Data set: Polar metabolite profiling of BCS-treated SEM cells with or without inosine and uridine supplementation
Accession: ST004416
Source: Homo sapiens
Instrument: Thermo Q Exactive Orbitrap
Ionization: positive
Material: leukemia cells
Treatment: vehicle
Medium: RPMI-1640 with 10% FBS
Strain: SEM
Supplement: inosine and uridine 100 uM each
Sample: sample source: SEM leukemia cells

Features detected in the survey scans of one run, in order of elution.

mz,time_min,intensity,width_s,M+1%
282.116,5.02,6.3e4,8,-
126.101,5.02,5.8e4,7,-
232.154,5.02,5.8e4,13,-
159.092,5.03,1.0e5,23,-
290.269,5.03,1.0e5,94,-
447.347,5.03,8.5e4,44,-
705.582,5.03,7.5e4,24,-
748.577,5.03,7.0e4,25,-
292.106,5.03,6.5e4,8,-
840.642,5.03,6.2e4,9,-
301.089,5.03,5.8e4,10,-
168.011,5.05,2.7e5,56,-
135.028,5.05,1.8e5,23,-
173.056,5.05,9.9e4,50,-
190.071,5.05,9.5e4,64,-
533.388,5.05,9.1e4,57,-
163.071,5.05,8.8e4,13,-
144.081,5.05,7.2e4,16,-
242.211,5.05,6.4e4,36,-
151.062,5.07,5.1e5,29,-
107.065,5.07,1.2e5,23,-
198.104,5.07,9.4e4,24,-
773.623,5.07,8.9e4,72,-
815.696,5.07,8.2e4,7,-
269.211,5.07,7.8e4,57,-
132.081,5.07,7.7e4,8,-
370.279,5.07,6.4e4,10,-
217.118,5.07,6.1e4,12,-
364.989,5.09,5.6e5,51,-
204.087,5.09,4.0e5,78,-
127.073,5.09,1.8e5,22,-
157.072,5.09,1.6e5,23,-
156.067,5.09,1.3e5,27,-
380.984,5.09,1.3e5,54,-
158.076,5.09,9.2e4,22,-
240.152,5.09,8.5e4,22,-
297.242,5.09,5.6e4,7,-
146.060,5.11,1.2e5,32,-
815.465,5.11,1.1e5,79,-
216.196,5.11,1.1e5,27,-
702.538,5.11,9.2e4,17,-
393.290,5.11,9.2e4,17,-
123.080,5.11,8.9e4,88,-
350.002,5.11,8.2e4,12,-
489.361,5.11,7.1e4,16,-
170.081,5.11,5.6e4,12,-
156.080,5.13,9.6e4,8,-
800.614,5.13,8.8e4,65,-
172.116,5.13,7.6e4,8,-
84.620,5.13,7.2e4,90,-
350.157,5.13,7.0e4,25,-
153.042,5.13,6.6e4,14,-
275.079,5.15,1.1e5,66,-
236.149,5.15,7.3e4,12,-
256.263,5.15,7.3e4,10,-
337.031,5.17,1.0e5,51,-
770.603,5.17,9.2e4,52,-
337.329,5.17,8.6e4,35,-
383.000,5.17,7.7e4,13,-
126.055,5.17,7.7e4,13,-
291.253,5.17,6.0e4,17,-
709.491,5.17,5.5e4,17,-
367.005,5.19,1.8e5,34,-
398.011,5.19,1.4e5,31,-
112.087,5.19,1.3e5,13,-
101.071,5.19,1.1e5,25,-
816.643,5.19,9.3e4,64,-
239.066,5.19,8.9e4,15,-
305.268,5.19,8.5e4,94,-
256.227,5.19,7.7e4,41,-
171.076,5.19,5.5e4,9,-
156.029,5.21,8.8e4,10,-
156.079,5.21,8.5e4,8,-
254.211,5.21,7.5e4,12,-
115.075,5.21,6.8e4,9,-
203.139,5.23,3.7e5,30,-
192.138,5.23,2.3e5,51,-
502.244,5.23,1.1e5,80,-
835.603,5.23,9.2e4,13,-
484.254,5.23,6.5e4,21,-
352.017,5.23,6.2e4,9,-
118.065,5.25,1.2e5,50,-
163.148,5.25,7.6e4,61,-
271.095,5.25,6.9e4,15,-
260.076,5.25,6.4e4,13,-
185.092,5.27,4.8e5,69,-
498.027,5.27,7.4e4,29,-
702.537,5.27,5.6e4,7,-
130.061,5.29,1.3e5,68,-
152.034,5.29,9.8e4,76,-
113.023,5.29,9.3e4,41,-
815.696,5.29,6.7e4,12,-
260.185,5.29,5.8e4,20,-
282.116,5.30,8.4e4,12,-
216.196,5.30,7.4e4,39,-
292.106,5.30,6.9e4,26,-
286.097,5.30,6.2e4,9,-
256.263,5.30,6.0e4,5,-
134.081,5.32,1.3e5,28,-
191.143,5.32,7.7e4,46,-
